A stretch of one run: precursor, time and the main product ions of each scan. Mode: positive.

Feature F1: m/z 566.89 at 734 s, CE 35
<pre>
#1 430.90/100.0
#2 452.90/12.5
#3 472.75/4.1
#4 547.94/5.6
#5 548.95/21.2
</pre>

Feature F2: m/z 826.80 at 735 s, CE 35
<pre>
#1 545.00/5.4
#2 560.98/6.1
#3 689.95/17.3
#4 690.95/100.0
#5 708.08/8.8
#6 711.77/5.3
#7 712.82/4.7
#8 732.84/13.5
#9 808.03/4.2
#10 808.90/4.6
</pre>

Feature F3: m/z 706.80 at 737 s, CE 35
<pre>
#1 571.93/34.1
#2 572.92/100.0
#3 593.98/83.5
#4 594.95/53.5
#5 614.05/16.9
#6 614.96/53.8
#7 632.36/16.9
#8 672.91/32.6
#9 690.04/19.9
#10 690.90/65.9
</pre>

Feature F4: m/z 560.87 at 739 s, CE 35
<pre>
#1 158.99/59.5
#2 424.20/18.2
#3 425.06/77.2
#4 446.16/12.9
#5 447.02/26.8
#6 466.93/100.0
#7 484.72/10.5
#8 541.92/41.1
#9 542.93/54.1
#10 543.79/9.0
</pre>

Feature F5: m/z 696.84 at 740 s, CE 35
<pre>
#1 560.96/100.0
#2 582.81/3.5
</pre>

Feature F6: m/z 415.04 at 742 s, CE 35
<pre>
#1 300.84/7.3
#2 327.12/100.0
#3 344.20/3.6
#4 344.92/9.3
#5 397.08/3.7
#6 399.18/4.5
</pre>

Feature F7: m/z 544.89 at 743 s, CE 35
<pre>
#1 158.94/52.7
#2 408.95/7.7
#3 429.83/17.9
#4 430.95/100.0
#5 449.92/10.7
#6 450.91/42.8
#7 468.64/14.5
#8 526.01/20.3
#9 526.90/85.2
#10 544.87/6.5
</pre>

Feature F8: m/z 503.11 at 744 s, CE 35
<pre>
#1 159.01/4.8
#2 221.16/8.7
#3 265.09/6.1
#4 281.00/100.0
#5 298.87/6.1
#6 341.17/10.3
#7 388.93/6.0
#8 408.96/7.8
#9 415.12/29.6
#10 484.78/21.1
</pre>

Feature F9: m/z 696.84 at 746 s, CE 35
<pre>
#1 560.91/100.0
</pre>

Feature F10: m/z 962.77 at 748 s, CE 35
<pre>
#1 826.74/100.0
#2 848.84/3.4
#3 869.02/5.4
</pre>

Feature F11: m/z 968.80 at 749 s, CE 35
<pre>
#1 560.98/66.1
#2 695.94/4.0
#3 696.83/40.8
#4 831.45/8.2
#5 832.70/100.0
#6 854.93/9.4
#7 874.30/3.3
#8 949.79/4.8
#9 950.80/5.9
</pre>

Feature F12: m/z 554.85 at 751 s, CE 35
<pre>
#1 418.98/12.1
#2 439.92/6.4
#3 440.89/17.3
#4 458.38/5.9
#5 460.81/100.0
#6 477.89/8.2
#7 478.51/17.3
#8 535.17/9.5
#9 536.14/27.5
#10 537.03/29.2
</pre>

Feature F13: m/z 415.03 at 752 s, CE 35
<pre>
#1 300.95/4.8
#2 320.94/3.0
#3 326.41/7.3
#4 327.11/100.0
#5 344.87/12.1
#6 396.91/6.2
#7 399.13/4.2
</pre>

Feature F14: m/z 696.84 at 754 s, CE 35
<pre>
#1 560.91/100.0
#2 582.89/3.1
</pre>

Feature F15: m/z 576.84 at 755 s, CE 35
<pre>
#1 221.17/28.3
#2 355.22/25.4
#3 439.69/28.2
#4 440.97/52.0
#5 462.01/39.1
#6 462.95/100.0
#7 482.19/22.9
#8 482.96/75.7
#9 557.92/53.5
#10 558.94/82.5
</pre>

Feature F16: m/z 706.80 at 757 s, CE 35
<pre>
#1 572.19/21.2
#2 572.93/75.1
#3 594.03/96.9
#4 595.00/75.9
#5 614.05/37.4
#6 615.02/100.0
#7 632.89/21.1
#8 672.94/36.8
#9 689.83/15.0
#10 690.85/83.7
</pre>

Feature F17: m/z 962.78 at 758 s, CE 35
<pre>
#1 826.78/100.0
#2 848.92/4.8
#3 868.92/4.1
</pre>

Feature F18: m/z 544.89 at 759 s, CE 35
<pre>
#1 158.97/54.3
#2 430.31/16.8
#3 430.94/100.0
#4 450.74/47.9
#5 468.76/16.6
#6 508.95/8.1
#7 525.94/31.0
#8 526.85/84.4
#9 527.82/7.9
#10 545.00/12.5
</pre>

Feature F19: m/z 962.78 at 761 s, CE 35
<pre>
#1 826.26/9.0
#2 826.87/100.0
#3 848.89/3.5
#4 868.94/3.6
</pre>

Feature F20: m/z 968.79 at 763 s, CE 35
<pre>
#1 560.90/76.1
#2 696.83/62.3
#3 832.06/27.8
#4 832.86/100.0
#5 854.15/3.9
#6 854.97/11.8
#7 856.62/3.4
#8 874.08/3.4
#9 949.58/3.2
#10 950.80/8.4
</pre>

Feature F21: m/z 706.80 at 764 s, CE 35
<pre>
#1 572.98/72.1
#2 593.85/47.0
#3 594.97/49.9
#4 613.64/20.5
#5 614.79/100.0
#6 632.78/19.4
#7 672.52/21.6
#8 673.18/28.6
#9 690.17/20.6
#10 690.90/53.2
</pre>

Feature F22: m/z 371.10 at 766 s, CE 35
<pre>
#1 146.94/3.5
#2 283.21/3.8
#3 352.94/9.1
#4 355.06/100.0
</pre>

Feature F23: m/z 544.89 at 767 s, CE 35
<pre>
#1 158.99/41.6
#2 409.02/5.8
#3 430.91/100.0
#4 449.97/5.6
#5 451.04/28.8
#6 468.93/11.9
#7 525.26/8.1
#8 526.24/19.1
#9 527.03/43.9
#10 527.97/6.5
</pre>

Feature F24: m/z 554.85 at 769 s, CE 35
<pre>
#1 418.80/14.0
#2 439.90/7.9
#3 441.03/19.7
#4 458.57/8.6
#5 460.88/100.0
#6 477.40/9.0
#7 478.55/29.5
#8 535.85/23.1
#9 536.89/35.8
#10 554.79/5.1
</pre>

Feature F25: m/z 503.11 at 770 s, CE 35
<pre>
#1 221.15/7.8
#2 265.13/4.2
#3 281.06/100.0
#4 298.56/10.4
#5 341.07/9.5
#6 389.06/4.6
#7 408.95/8.0
#8 415.13/21.5
#9 467.01/4.4
#10 484.98/17.3
</pre>

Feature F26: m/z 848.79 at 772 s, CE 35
<pre>
#1 431.09/59.1
#2 575.95/31.9
#3 576.97/81.9
#4 711.74/53.9
#5 712.74/100.0
#6 733.74/63.6
#7 734.79/99.4
#8 754.73/42.3
#9 829.91/61.4
#10 831.05/38.7
</pre>

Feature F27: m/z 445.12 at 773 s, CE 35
<pre>
#1 309.18/5.3
#2 330.81/5.3
#3 341.04/15.6
#4 350.86/7.8
#5 351.90/6.1
#6 426.98/84.4
#7 428.05/8.1
#8 429.11/100.0
#9 444.98/5.8
</pre>

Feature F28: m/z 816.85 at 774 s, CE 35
<pre>
#1 430.47/16.1
#2 431.15/55.6
#3 544.99/89.2
#4 679.80/10.3
#5 680.87/100.0
#6 701.97/65.8
#7 702.94/97.0
#8 722.99/46.6
#9 798.03/17.5
#10 798.87/43.9
</pre>

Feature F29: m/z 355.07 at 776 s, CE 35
<pre>
#1 267.01/100.0
#2 284.89/16.8
#3 339.11/4.8
</pre>

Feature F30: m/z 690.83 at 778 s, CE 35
<pre>
#1 554.27/6.5
#2 555.08/24.9
#3 571.90/4.8
#4 572.61/4.3
#5 575.86/10.5
#6 576.99/15.3
#7 596.86/100.0
#8 614.61/6.7
#9 671.99/6.4
#10 672.88/19.3
</pre>

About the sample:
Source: Homo sapiens
Instrument: Thermo LTQ XL
Treatment: exercise on treadmill
Fraction: gel slice H
Method: gel loaded with 2ug_Protein
Material: sweat
Run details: chromatography: Reversed phase; Easy-Spray PepMap 50µm x 150µm, 100Å, 2µm
Title: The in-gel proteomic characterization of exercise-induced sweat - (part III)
